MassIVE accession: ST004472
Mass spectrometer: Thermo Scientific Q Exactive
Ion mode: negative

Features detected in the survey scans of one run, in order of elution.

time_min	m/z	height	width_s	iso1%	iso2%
4.31	233.057	4.0e4	6	-	-
4.33	279.098	4.1e5	6	-	-
4.33	267.090	4.1e5	6	-	-
4.33	156.030	3.7e5	6	-	-
4.33	85.029	3.0e5	25	-	-
4.33	766.539	2.7e5	6	51	-
4.33	154.051	2.7e5	7	-	-
4.33	184.061	2.7e5	4	-	-
4.33	218.093	2.0e5	12	16	-
4.33	98.025	1.9e5	81	-	-
4.33	150.056	1.8e5	7	-	-
4.33	215.015	1.7e5	9	-	-
4.33	140.035	1.4e5	6	-	-
4.33	170.046	1.3e5	6	-	-
4.33	161.035	1.2e5	13	-	-
4.33	255.052	1.1e5	7	-	-
4.33	220.038	1.1e5	4	-	-
4.33	124.040	8.4e4	9	-	-
4.33	157.087	8.0e4	96	-	-
4.33	196.061	7.9e4	4	-	-
4.33	248.973	7.4e4	99	-	-
4.33	790.539	7.3e4	4	-	-
4.33	738.508	6.9e4	6	-	-
4.33	122.025	6.2e4	50	-	-
4.33	126.019	5.7e4	7	-	-
4.33	277.155	5.5e4	6	-	-
4.33	217.012	5.3e4	9	-	-
4.33	113.035	4.9e4	12	-	-
4.33	137.035	4.9e4	12	-	-
4.33	128.035	4.1e4	84	-	-
4.36	184.051	3.1e5	12	-	-
4.36	183.066	2.3e5	40	-	-
4.36	165.078	2.3e5	6	-	-
4.36	263.115	1.3e5	6	-	-
4.36	324.135	7.9e4	10	-	-
4.36	137.083	7.3e4	7	-	-
4.36	261.034	7.2e4	9	-	-
4.36	100.040	5.7e4	108	-	-
4.36	146.908	5.6e4	20	-	-
4.36	231.041	4.6e4	7	-	-
4.38	116.934	2.2e5	104	-	-
4.38	197.093	4.2e4	57	-	-
4.41	336.898	9.9e4	41	19	-
4.41	232.924	5.1e4	15	-	-
4.41	333.109	4.1e4	15	-	-
4.41	182.082	4.0e4	7	-	-
4.43	276.931	9.9e4	46	-	-
4.43	194.906	9.2e4	49	-	-
4.43	194.940	5.1e4	15	-	-
4.46	105.038	1.1e5	103	-	-
4.46	279.092	4.0e4	13	-	-
4.48	870.585	1.1e5	10	51	-
4.48	868.606	1.0e5	10	53	-
4.50	168.056	8.0e4	23	-	-
4.50	212.068	6.1e4	94	-	-
4.50	174.954	4.6e4	46	-	-
4.53	842.555	9.4e4	9	61	22
4.53	840.575	9.2e4	9	55	-
4.53	251.097	4.6e4	9	-	-
4.55	187.051	1.8e5	15	12	-
4.55	172.061	9.0e4	9	-	-
4.55	96.009	7.6e4	98	-	-
4.55	295.087	6.8e4	10	-	-
4.55	229.009	4.2e4	101	-	-
4.55	281.107	4.0e4	6	-	-
4.58	200.056	1.0e5	10	-	-
4.58	263.052	9.0e4	12	-	-
4.58	72.009	7.7e4	96	-	-
4.58	406.431	7.2e4	10	-	-
4.58	236.033	5.8e4	9	-	-
4.58	130.931	4.8e4	26	-	-
4.58	844.607	4.4e4	9	42	-
4.60	181.062	3.9e5	9	10	-
4.60	95.980	3.3e5	54	-	-
4.60	96.977	2.2e5	41	-	-
4.60	120.016	1.2e5	56	-	-
4.60	166.983	1.1e5	50	-	-
4.60	78.986	1.1e5	10	-	-
4.60	405.906	1.0e5	10	25	-
4.60	488.170	9.9e4	9	-	-
4.60	818.554	7.2e4	7	33	-
4.60	137.024	7.0e4	88	-	-
4.60	464.125	5.1e4	7	-	-
4.60	103.040	4.9e4	88	-	-
4.60	117.019	4.9e4	92	-	-
4.60	378.130	4.5e4	6	-	-
4.62	366.161	1.4e5	10	24	-
4.62	258.921	1.3e5	47	-	-
4.62	156.001	9.6e4	71	-	-
4.62	406.425	8.7e4	9	-	-
4.62	816.575	6.2e4	9	54	-
4.62	156.998	6.0e4	80	-	-
4.62	96.985	5.1e4	54	-	-
4.65	99.006	1.4e5	52	-	-
4.65	94.951	9.9e4	25	-	-
4.65	300.968	6.9e4	49	-	-
4.65	100.985	5.9e4	46	-	-
4.65	146.082	5.7e4	10	-	-
4.65	77.969	4.9e4	47	-	-
4.67	278.000	7.0e4	47	-	-
4.67	222.990	5.8e4	46	-	-
4.67	232.979	5.3e4	44	-	-
4.67	176.983	5.2e4	46	-	-
4.67	136.991	4.8e4	97	-	-
4.70	154.947	3.4e5	47	-	-
4.70	173.957	6.5e4	46	-	-
4.70	283.118	4.5e4	9	-	-
4.72	196.994	2.3e5	47	-	-
4.80	135.031	6.1e4	47	-	-
4.82	157.024	5.0e4	99	-	-
4.84	86.025	2.1e5	105	7	-
4.89	159.009	6.1e4	46	-	-
4.92	124.051	2.3e5	10	-	-
4.92	155.027	1.5e5	113	-	-
4.92	95.010	8.5e4	44	-	-
4.94	235.953	2.6e5	32	-	-
4.94	209.045	2.2e5	49	-	-
4.94	219.175	1.9e5	159	-	-
4.94	94.951	6.7e4	7	-	-
4.94	157.998	5.2e4	7	-	-
4.94	134.973	5.0e4	47	-	-
4.99	147.032	5.2e4	64	-	-
5.02	156.991	4.2e4	68	-	-
5.04	205.062	1.2e5	9	-	-
5.04	115.004	5.2e4	62	-	-
5.04	168.066	5.1e4	30	-	-
5.07	109.041	2.4e5	39	7	-
5.09	136.040	1.5e5	16	-	-
5.09	146.966	1.2e5	33	-	-
5.12	147.066	1.2e5	55	-	-
5.12	221.104	9.8e4	55	11	-
5.12	158.124	6.3e4	27	-	-
5.12	74.962	5.1e4	22	-	-
5.14	119.947	1.4e5	21	-	-
5.14	286.912	6.2e4	15	-	-
5.14	207.089	4.5e4	16	-	-
5.17	247.120	9.7e4	21	-	-
5.17	157.997	7.0e4	30	-	-
5.17	121.944	4.7e4	19	-	-
5.19	210.931	2.6e5	21	-	-
5.19	250.981	1.7e5	18	-	-
5.19	132.868	1.1e5	30	-	-
5.19	209.934	5.9e4	22	-	-
5.22	312.908	1.2e5	24	21	40
5.22	166.051	1.1e5	34	-	-
5.22	327.077	7.9e4	59	-	-
5.22	169.833	6.6e4	25	-	-
5.22	252.978	6.3e4	18	-	-
5.22	134.866	5.0e4	27	-	-
5.22	150.886	4.7e4	25	-	-
5.24	95.010	4.7e4	13	-	-
5.26	110.025	7.4e4	19	-	-
5.29	190.037	6.2e4	66	-	-
5.31	335.125	4.2e5	21	15	-
5.31	371.101	2.9e5	16	16	31
5.31	329.152	2.8e5	19	16	28
5.31	184.061	1.5e5	18	-	-
5.31	223.029	1.5e5	21	-	-
5.31	305.114	1.1e5	21	17	-
5.31	206.082	8.4e4	43	-	-
5.31	152.884	5.0e4	24	-	-
5.31	210.034	4.3e4	15	-	-
5.31	227.023	4.2e4	19	-	-
5.31	194.022	3.9e4	13	-	-
5.34	225.026	1.2e5	19	-	-
5.34	167.836	7.1e4	30	-	-
5.34	234.048	5.5e4	21	-	-
5.34	207.047	5.1e4	30	-	-
5.34	80.965	4.5e4	122	-	-
5.34	221.053	4.4e4	21	-	-
5.36	134.894	4.1e5	21	-	-
5.36	128.999	3.1e5	27	-	-
5.36	173.004	2.7e5	13	-	-
5.36	157.998	6.4e4	16	-	-
5.36	275.981	5.4e4	15	-	-
5.36	97.965	4.6e4	27	-	-
5.39	96.970	2.8e5	27	-	-
5.39	276.978	2.3e5	16	16	43
5.39	130.996	1.9e5	25	-	-
5.39	136.891	1.4e5	18	-	-
5.39	98.967	1.2e5	27	-	-
5.39	135.895	4.6e4	19	-	-
5.41	329.922	8.9e4	19	-	-
5.41	337.071	6.6e4	21	-	-
5.41	335.090	5.7e4	15	-	-
5.41	110.899	4.6e4	54	-	-
5.44	330.919	3.4e5	21	24	39
5.44	144.035	1.9e5	114	-	-
5.44	146.032	1.3e5	100	-	-
5.44	283.084	8.3e4	36	-	-
5.44	111.020	6.8e4	19	-	-
5.44	220.971	4.2e4	47	-	-
5.46	174.964	4.0e4	74	-	-
5.51	118.001	1.2e5	74	-	-
5.51	170.051	1.1e5	110	-	-
5.54	116.004	1.8e5	77	-	-
5.54	203.034	7.1e4	30	-	-
5.59	172.048	7.8e4	111	-	-
5.69	169.007	8.7e4	108	-	-
5.74	226.004	5.6e4	77	-	-
